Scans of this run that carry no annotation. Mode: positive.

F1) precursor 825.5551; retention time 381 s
821.6034 (3), 822.6061 (2), 823.6034 (1), 825.5551 (100)

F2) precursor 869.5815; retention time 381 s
89.0575 (1), 133.0866 (1), 865.6328 (3), 866.6313 (2), 869.5812 (100)

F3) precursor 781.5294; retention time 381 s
777.5755 (1), 778.5796 (1), 781.5287 (100)

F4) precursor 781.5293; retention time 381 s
777.5759 (2), 778.5815 (1), 781.5293 (100)

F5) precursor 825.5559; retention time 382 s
89.0584 (1), 133.0852 (1), 184.0715 (1), 821.6053 (2), 822.6018 (1), 825.5557 (100)

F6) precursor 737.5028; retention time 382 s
733.5515 (1), 734.5482 (1), 737.5031 (100)

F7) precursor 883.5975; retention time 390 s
89.0616 (1), 133.0878 (2), 195.1390 (1), 199.1331 (1), 215.1282 (2), 227.1243 (3), 353.1969 (1), 386.2077 (1), 435.3285 (1), 778.4688 (1), 879.4964 (1), 879.5465 (1), 879.6448 (3), 879.7125 (1), 880.4988 (2), 880.5839 (1), 880.6496 (3), 881.0083 (2), 881.4560 (2), 881.5007 (3), 881.5598 (2), 883.5970 (100)

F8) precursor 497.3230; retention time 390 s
85.0994 (4), 89.0606 (13), 111.0722 (4), 113.1294 (4), 133.0843 (20), 144.0779 (3), 177.1116 (8), 184.0735 (9), 189.1241 (3), 196.0832 (3), 221.1346 (3), 228.1493 (4), 233.0671 (3), 257.2446 (3), 411.1896 (3), 461.2518 (4), 462.2534 (4), 494.3079 (17), 494.3661 (4), 494.8058 (6), 495.3368 (4), 497.3196 (100)

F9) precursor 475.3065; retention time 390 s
85.0613 (3), 89.0601 (29), 113.1314 (3), 117.0932 (6), 133.0831 (10), 166.0871 (5), 173.1276 (3), 177.1091 (8), 199.1240 (3), 205.0108 (6), 226.0769 (3), 326.2621 (3), 415.2535 (3), 431.2480 (3), 441.3323 (3), 443.8905 (3), 456.3417 (3), 464.3146 (5), 472.2958 (18), 472.7961 (8), 473.3437 (96), 475.3060 (100)

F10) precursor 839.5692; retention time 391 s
91.0578 (1), 133.0879 (1), 183.0989 (1), 184.0707 (2), 227.1305 (1), 228.1295 (1), 243.0327 (1), 639.4131 (1), 668.3450 (1), 749.4010 (1), 780.4070 (1), 835.4691 (1), 835.5410 (1), 835.6158 (3), 835.9856 (1), 836.1039 (1), 836.3492 (1), 836.4902 (1), 836.5260 (2), 836.6340 (2), 837.4916 (3), 839.5714 (100)

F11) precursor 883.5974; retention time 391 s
89.0601 (1), 133.0846 (1), 147.1146 (1), 184.0691 (1), 199.1334 (1), 205.0179 (1), 211.1369 (1), 237.1155 (1), 337.0872 (1), 499.3079 (1), 581.1489 (1), 621.4738 (1), 879.4933 (1), 879.5361 (2), 879.5773 (1), 879.6465 (3), 880.5195 (2), 880.5668 (1), 880.6418 (1), 881.4954 (1), 881.5831 (2), 883.5957 (100)

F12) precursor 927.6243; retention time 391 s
135.0804 (1), 213.0202 (1), 229.0207 (1), 339.2234 (1), 346.0909 (1), 363.2615 (1), 429.2491 (1), 449.2219 (1), 478.3008 (1), 479.8033 (1), 533.2835 (1), 601.2656 (1), 867.5085 (1), 887.5526 (1), 923.6023 (2), 923.6665 (2), 924.4954 (2), 924.5580 (2), 924.6752 (2), 925.5367 (2), 925.5942 (2), 927.6237 (100)

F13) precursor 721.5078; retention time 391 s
89.0584 (3), 93.0694 (2), 133.0986 (2), 147.1195 (2), 149.1332 (2), 156.9648 (2), 205.0187 (3), 215.1254 (4), 227.1199 (2), 293.2094 (2), 407.3229 (2), 533.3402 (2), 707.4698 (2), 715.4486 (2), 717.4644 (10), 717.9432 (4), 718.4800 (19), 718.9277 (4), 718.9722 (2), 719.4902 (12), 719.9399 (3), 721.5063 (100)

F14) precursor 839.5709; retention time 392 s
89.0629 (1), 133.0851 (1), 153.0922 (1), 175.1086 (1), 184.0727 (1), 307.2613 (1), 382.1274 (1), 403.2209 (1), 469.2568 (1), 502.2998 (1), 835.4767 (1), 835.5369 (1), 835.6249 (2), 836.0075 (1), 836.4930 (1), 836.6177 (1), 836.7028 (1), 837.4890 (1), 837.5477 (2), 837.6128 (1), 839.5702 (100)

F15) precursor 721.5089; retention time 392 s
98.1046 (1), 133.0825 (2), 135.1116 (1), 145.0840 (1), 184.0715 (5), 215.1265 (2), 293.0624 (1), 307.2605 (1), 541.2617 (1), 681.0095 (1), 696.8986 (1), 697.3997 (1), 717.3770 (1), 717.4823 (7), 717.9575 (2), 718.4791 (20), 718.9395 (2), 719.4437 (7), 719.4932 (9), 719.9354 (1), 720.0028 (1), 721.5068 (100)

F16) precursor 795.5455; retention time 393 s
123.1149 (1), 184.0728 (2), 227.1243 (1), 257.2449 (1), 313.2822 (1), 450.2876 (1), 467.3642 (1), 468.3735 (1), 537.3765 (1), 769.4940 (1), 791.4277 (1), 791.4850 (1), 791.5876 (2), 791.9962 (1), 792.4869 (1), 792.5963 (1), 793.4269 (1), 793.4946 (2), 795.5450 (100)

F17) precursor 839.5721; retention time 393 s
87.0468 (1), 137.0611 (1), 147.1167 (1), 175.0914 (1), 184.0715 (3), 189.0452 (1), 307.2556 (1), 335.2216 (1), 381.1309 (1), 452.2117 (1), 697.6253 (1), 835.5073 (1), 835.5498 (1), 835.6226 (1), 836.4348 (1), 836.5129 (1), 836.6252 (1), 837.4528 (1), 837.5493 (2), 837.6226 (1), 838.0074 (1), 839.5690 (100)

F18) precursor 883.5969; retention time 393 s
89.0597 (1), 125.0963 (1), 133.0876 (1), 184.0716 (1), 219.1365 (1), 227.1289 (1), 290.0431 (1), 427.2474 (1), 429.1580 (1), 579.8495 (1), 637.3943 (1), 685.3675 (1), 692.4095 (1), 879.5357 (1), 879.6506 (1), 880.5022 (1), 880.6400 (1), 881.4090 (1), 881.5083 (1), 881.5648 (2), 882.0179 (1), 883.5965 (100)

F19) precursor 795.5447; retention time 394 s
87.0429 (1), 107.0839 (1), 184.0706 (1), 205.0158 (1), 289.1694 (1), 435.3244 (1), 679.4072 (1), 694.3757 (1), 729.9376 (1), 791.4397 (1), 791.4949 (1), 791.5917 (1), 791.9932 (1), 792.5794 (1), 793.5156 (1), 793.5836 (1), 795.5444 (100)

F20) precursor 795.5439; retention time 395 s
177.1112 (1), 184.0734 (1), 307.2651 (1), 791.5006 (1), 791.5917 (1), 791.9844 (1), 792.0015 (1), 792.4822 (1), 792.5921 (1), 793.4732 (1), 795.5453 (100)

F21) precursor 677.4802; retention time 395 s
89.0611 (1), 133.0895 (1), 137.1318 (1), 149.0978 (1), 177.1169 (1), 184.0737 (1), 189.0383 (1), 189.1277 (1), 237.1482 (1), 277.0943 (1), 417.3236 (1), 435.3299 (2), 493.3233 (1), 623.4261 (3), 625.4254 (1), 673.9053 (1), 673.9410 (1), 674.3733 (1), 674.4418 (3), 675.4019 (3), 675.4677 (3), 677.4813 (100)

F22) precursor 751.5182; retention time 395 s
133.0862 (1), 277.2225 (1), 748.4416 (1), 748.4847 (1), 748.5781 (1), 749.4465 (1), 751.5182 (100)

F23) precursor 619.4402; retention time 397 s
245.9339 (2), 247.9326 (3), 248.9180 (2), 267.9398 (2), 269.9356 (3), 274.9330 (2), 287.9477 (2), 289.9426 (4), 290.9255 (4), 309.9503 (3), 329.9562 (3), 331.9532 (4), 351.9592 (2), 393.9690 (7), 413.9726 (3), 415.9684 (3), 455.9886 (3), 475.9980 (4), 477.9904 (7), 540.0048 (16), 558.0186 (5), 619.4398 (100)

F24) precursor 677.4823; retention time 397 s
87.0453 (1), 89.0606 (1), 117.0904 (1), 125.1326 (1), 133.0873 (2), 155.1068 (1), 177.1241 (1), 184.0715 (3), 205.0137 (1), 221.1366 (1), 245.1386 (1), 273.1573 (1), 287.1244 (1), 307.2603 (1), 381.1259 (1), 470.3627 (1), 673.9435 (1), 674.4304 (1), 674.8931 (2), 675.4581 (3), 675.5180 (1), 677.4813 (100)

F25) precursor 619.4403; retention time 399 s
212.9151 (1), 227.9245 (2), 245.9345 (3), 247.9322 (2), 267.9374 (1), 269.9347 (2), 287.9459 (2), 289.9412 (2), 290.9278 (2), 309.9508 (2), 329.9564 (2), 331.9521 (2), 351.9594 (2), 393.9716 (3), 413.9773 (2), 415.9701 (1), 455.9881 (2), 475.9951 (2), 477.9888 (3), 540.0046 (9), 558.0157 (3), 619.4395 (100)

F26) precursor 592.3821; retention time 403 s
89.0590 (4), 133.0863 (6), 177.1104 (3), 199.1247 (2), 221.1390 (2), 265.1623 (2), 307.2653 (2), 323.2281 (2), 395.3655 (2), 409.3470 (3), 410.3446 (3), 413.3780 (3), 581.8917 (2), 589.4293 (76), 589.8674 (3), 589.9045 (5), 590.4302 (28), 592.3801 (100)

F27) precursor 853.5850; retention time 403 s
89.0598 (1), 184.0712 (2), 227.1251 (2), 228.1334 (1), 245.1387 (2), 341.2987 (1), 451.2538 (1), 683.3407 (1), 764.4220 (1), 845.4883 (1), 849.4706 (1), 849.5472 (1), 849.6402 (1), 850.4858 (1), 850.5532 (1), 850.6400 (1), 851.0199 (1), 851.3671 (1), 851.4818 (2), 851.5714 (2), 852.0164 (1), 853.5862 (100)

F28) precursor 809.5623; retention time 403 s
89.0583 (1), 124.9980 (1), 166.0609 (1), 184.0720 (28), 185.0726 (1), 213.1114 (1), 215.1292 (1), 227.1262 (1), 249.0469 (1), 293.0648 (1), 309.1933 (1), 353.2252 (1), 805.4983 (1), 805.6077 (1), 806.0167 (1), 806.4624 (1), 806.5319 (1), 806.6118 (1), 806.9901 (1), 807.4516 (1), 807.5388 (2), 809.5607 (100)

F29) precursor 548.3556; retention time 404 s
87.0453 (1), 89.0589 (6), 99.1155 (2), 113.1320 (2), 133.0836 (8), 166.0893 (1), 177.1123 (8), 221.1385 (4), 227.2315 (2), 271.2583 (2), 301.2163 (2), 315.2809 (2), 446.7610 (1), 506.3011 (1), 525.2800 (1), 545.2695 (1), 545.3469 (14), 545.4019 (56), 545.8411 (7), 546.4084 (30), 546.8235 (1), 548.3534 (100)

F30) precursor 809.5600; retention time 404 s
124.9999 (1), 139.1129 (1), 161.0965 (1), 183.1035 (1), 184.0734 (24), 185.0775 (2), 199.1312 (1), 231.0962 (1), 281.1908 (1), 283.2403 (1), 329.1841 (1), 472.3204 (1), 792.4785 (1), 805.4824 (1), 805.5433 (1), 805.6130 (2), 806.5154 (1), 806.6053 (1), 807.4480 (1), 807.5328 (1), 807.6962 (1), 809.5604 (100)

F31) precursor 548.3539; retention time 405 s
85.1009 (3), 89.0586 (8), 99.1174 (2), 113.1297 (2), 133.0865 (10), 166.0895 (2), 177.1101 (9), 199.1233 (4), 205.0125 (3), 249.0330 (2), 525.2834 (2), 537.3610 (2), 545.4019 (78), 545.8493 (7), 546.4015 (33), 546.8502 (2), 548.3518 (100)

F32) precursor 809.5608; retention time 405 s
86.0975 (1), 89.0596 (1), 121.1018 (1), 125.0003 (2), 184.0724 (22), 185.0760 (2), 215.1260 (1), 227.1772 (1), 265.1631 (1), 307.2649 (1), 331.0629 (1), 333.1450 (1), 381.2255 (1), 415.2286 (1), 586.3520 (1), 805.5449 (1), 805.6057 (3), 806.6088 (1), 807.5067 (1), 807.5500 (1), 807.6175 (1), 809.5605 (100)

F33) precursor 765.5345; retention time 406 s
131.0775 (1), 156.9887 (1), 184.0741 (1), 215.1249 (1), 261.0397 (1), 281.2533 (1), 730.3981 (1), 747.4197 (1), 762.5089 (1), 762.5779 (1), 763.4705 (2), 763.5106 (1), 763.5922 (1), 765.5358 (100)

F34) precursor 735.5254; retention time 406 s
89.0618 (1), 133.0847 (2), 163.0834 (1), 199.1341 (1), 227.1226 (1), 279.2168 (1), 301.1006 (1), 431.2369 (2), 435.3136 (1), 451.2087 (1), 587.3306 (1), 701.4303 (1), 731.4638 (3), 731.9678 (12), 732.4710 (5), 732.5742 (1), 732.9597 (1), 733.4409 (2), 733.5011 (3), 733.5836 (1), 733.9708 (1), 735.5224 (100)

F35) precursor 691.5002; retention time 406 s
89.0598 (3), 133.0849 (1), 134.0854 (1), 171.1032 (1), 177.1105 (2), 226.2126 (1), 277.2193 (2), 377.2289 (1), 387.2244 (2), 398.2336 (1), 511.4078 (1), 542.8068 (1), 655.4509 (1), 673.9005 (1), 687.4337 (2), 687.9417 (22), 688.4404 (13), 688.9385 (5), 689.4041 (2), 689.4625 (4), 689.9071 (2), 691.4962 (100)

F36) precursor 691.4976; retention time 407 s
85.1027 (1), 89.0604 (3), 133.0847 (1), 141.0891 (1), 177.1121 (1), 184.0711 (1), 202.9954 (1), 206.1365 (1), 249.0423 (1), 307.2592 (1), 376.2512 (1), 387.2162 (2), 415.2324 (1), 542.3035 (1), 542.8183 (1), 687.4332 (2), 687.9409 (19), 688.4451 (9), 688.9487 (3), 689.3948 (1), 689.4724 (3), 691.4967 (100)

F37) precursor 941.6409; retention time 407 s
133.0858 (1), 147.1093 (1), 177.1134 (1), 227.1359 (1), 321.2426 (1), 463.2605 (1), 920.6591 (1), 937.5948 (1), 937.6855 (5), 938.5978 (1), 938.6893 (2), 939.4427 (1), 939.5311 (1), 939.7116 (1), 941.6384 (100)

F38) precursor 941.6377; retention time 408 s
177.1165 (1), 249.0386 (1), 259.0525 (1), 937.5680 (1), 937.6025 (1), 937.6810 (2), 938.5834 (1), 938.6887 (1), 939.4636 (1), 939.5261 (1), 939.5844 (1), 939.6879 (1), 941.6385 (100)

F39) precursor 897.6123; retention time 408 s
89.0586 (1), 171.1027 (1), 184.0762 (1), 205.0169 (1), 477.2562 (1), 893.5736 (1), 893.6671 (2), 894.5693 (1), 894.6683 (1), 895.6500 (1), 895.6875 (1), 897.6132 (100)

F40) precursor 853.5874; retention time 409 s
89.0586 (1), 99.1133 (1), 133.0850 (1), 249.0394 (1), 293.2079 (1), 849.5403 (1), 849.6379 (2), 850.5412 (1), 850.6343 (1), 851.5491 (1), 851.6327 (1), 853.5870 (100)

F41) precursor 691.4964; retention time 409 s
83.0844 (1), 89.0584 (2), 133.0847 (1), 165.0914 (1), 171.0972 (1), 184.0755 (1), 227.1217 (1), 265.1622 (1), 283.2625 (2), 415.2285 (1), 448.2779 (1), 484.3389 (1), 501.3303 (1), 674.3904 (1), 687.4383 (2), 687.9398 (14), 688.4440 (7), 688.9462 (3), 689.3798 (1), 689.4471 (1), 689.4824 (1), 691.4963 (100)

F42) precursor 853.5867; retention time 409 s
89.0575 (1), 133.0831 (1), 184.0726 (1), 849.5515 (1), 849.6302 (2), 850.6436 (2), 851.5674 (1), 853.5870 (100)

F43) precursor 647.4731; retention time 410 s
89.0593 (4), 90.0609 (1), 133.0862 (1), 134.0873 (1), 163.1092 (1), 182.0612 (1), 184.0708 (2), 199.1265 (1), 205.0156 (1), 283.2581 (1), 284.2668 (1), 290.2458 (1), 310.2917 (1), 405.2818 (1), 605.4113 (1), 643.4239 (1), 643.9173 (17), 644.4188 (16), 644.9217 (2), 645.3569 (1), 645.4353 (3), 647.4695 (100)

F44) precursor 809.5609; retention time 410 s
184.0724 (10), 185.0776 (1), 805.5145 (1), 805.6057 (1), 806.5131 (1), 806.6096 (1), 807.4922 (1), 807.5441 (1), 809.5600 (100)

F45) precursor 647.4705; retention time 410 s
89.0585 (3), 117.0894 (1), 133.0837 (2), 160.0491 (1), 177.1119 (1), 184.0731 (1), 249.0360 (1), 283.2620 (2), 334.2090 (1), 466.3781 (1), 616.7039 (1), 629.3911 (1), 631.3614 (1), 643.4149 (1), 643.9146 (18), 644.4135 (10), 644.5341 (1), 644.6553 (1), 644.8701 (1), 644.9201 (3), 645.4280 (2), 647.4705 (100)

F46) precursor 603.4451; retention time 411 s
85.1028 (2), 87.0435 (1), 89.0584 (4), 133.0873 (2), 166.0876 (1), 175.0940 (1), 177.1107 (3), 199.1292 (1), 249.0429 (1), 283.2596 (3), 375.1985 (1), 445.3677 (1), 527.2206 (1), 578.3495 (1), 583.4376 (1), 586.3335 (1), 599.3831 (1), 599.8931 (17), 600.3904 (10), 600.8982 (4), 601.4084 (2), 603.4442 (100)

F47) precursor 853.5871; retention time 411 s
184.0721 (1), 615.3615 (1), 849.5375 (1), 849.6367 (1), 850.5401 (1), 850.6353 (1), 851.4933 (1), 851.5670 (1), 851.6416 (1), 853.5866 (100)

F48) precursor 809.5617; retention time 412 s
125.0006 (1), 184.0720 (11), 805.5177 (1), 805.6055 (2), 806.0182 (1), 806.6204 (1), 807.4750 (1), 807.5233 (1), 809.5599 (100)

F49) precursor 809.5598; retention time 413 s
124.9999 (1), 184.0719 (11), 185.0771 (1), 805.5175 (1), 805.6079 (1), 806.4869 (1), 806.6180 (1), 807.4700 (1), 807.5354 (1), 809.5601 (100)

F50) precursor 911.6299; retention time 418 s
147.1172 (1), 229.1386 (1), 243.0110 (1), 907.5914 (3), 907.6896 (1), 908.5935 (2), 908.6600 (1), 909.5062 (1), 909.6041 (2), 911.6270 (100)

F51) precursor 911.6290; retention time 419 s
89.0683 (1), 133.0840 (1), 907.4869 (1), 907.5995 (4), 907.6790 (2), 908.6024 (3), 909.5549 (1), 909.6093 (2), 911.6290 (100)

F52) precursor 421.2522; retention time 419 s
85.1015 (4), 89.0578 (6), 113.1272 (3), 138.0312 (4), 147.0370 (10), 160.0455 (9), 160.9895 (2), 182.0567 (7), 182.9479 (8), 203.0203 (3), 204.0708 (8), 205.0167 (5), 226.0826 (6), 247.0276 (2), 249.0393 (10), 257.0994 (4), 293.0628 (4), 323.1414 (17), 337.0868 (3), 381.1236 (2), 385.1996 (3), 421.2522 (100)

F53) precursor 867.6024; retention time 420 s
184.0706 (1), 863.5700 (2), 863.6564 (1), 864.5806 (2), 864.6531 (1), 865.5837 (2), 867.6016 (100)

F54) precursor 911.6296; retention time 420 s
89.0601 (1), 907.5985 (5), 908.6008 (3), 908.6747 (1), 909.6017 (2), 911.6282 (100)

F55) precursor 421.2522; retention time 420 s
89.0595 (16), 99.1148 (5), 109.0740 (7), 133.0876 (6), 138.0306 (25), 139.0327 (6), 147.0364 (29), 147.0996 (5), 160.0457 (12), 182.9468 (22), 203.0672 (6), 204.0710 (21), 205.0129 (9), 235.0876 (5), 257.0949 (5), 257.1119 (6), 293.0734 (7), 311.1864 (5), 323.1414 (16), 365.1477 (6), 381.1228 (6), 421.2513 (100)

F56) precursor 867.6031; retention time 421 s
89.0596 (1), 863.5708 (4), 863.6464 (1), 864.5792 (2), 864.6447 (1), 865.5862 (2), 867.6022 (100)

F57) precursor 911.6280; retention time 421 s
89.0609 (1), 299.0715 (1), 309.2804 (1), 753.4578 (1), 871.5333 (1), 907.5943 (5), 907.6711 (2), 907.8116 (1), 908.0992 (1), 908.4781 (1), 908.6054 (4), 908.6742 (2), 909.0342 (1), 909.5444 (1), 909.6091 (2), 909.6776 (1), 911.6287 (100)

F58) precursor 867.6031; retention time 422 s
184.0703 (1), 863.5692 (3), 863.6500 (2), 864.5704 (3), 864.6388 (1), 865.5841 (1), 867.6022 (100)

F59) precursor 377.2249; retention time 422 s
85.1022 (9), 89.0598 (5), 134.9774 (4), 138.0311 (22), 147.0368 (17), 160.0429 (14), 160.9874 (7), 162.0462 (4), 178.9993 (6), 182.0588 (15), 204.0090 (4), 204.0739 (5), 205.0144 (22), 235.0899 (7), 248.1015 (4), 249.0417 (26), 278.1097 (4), 279.1156 (37), 293.0663 (13), 293.1732 (4), 337.0889 (12), 377.2246 (100)

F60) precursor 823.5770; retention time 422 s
184.0722 (2), 819.5497 (2), 819.6321 (1), 820.5513 (2), 820.6326 (1), 821.5652 (1), 823.5760 (100)

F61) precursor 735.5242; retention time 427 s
309.2725 (1), 731.4802 (1), 732.4960 (2), 733.4302 (1), 733.4857 (1), 735.5232 (100)

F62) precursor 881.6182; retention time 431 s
89.0572 (1), 91.0496 (1), 133.0840 (1), 199.1313 (1), 227.1182 (1), 249.0440 (1), 283.0782 (1), 309.2790 (3), 369.2954 (1), 402.2284 (1), 571.2678 (1), 635.4326 (1), 638.2698 (1), 877.5477 (3), 877.6572 (3), 878.4669 (1), 878.5610 (3), 878.6732 (1), 879.5300 (2), 880.0587 (1), 881.6189 (100)

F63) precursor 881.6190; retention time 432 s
184.0729 (1), 249.0392 (1), 309.2785 (1), 877.5516 (2), 877.6600 (2), 878.5479 (2), 878.6401 (1), 879.4872 (1), 879.5670 (2), 879.6552 (1), 881.6177 (100)
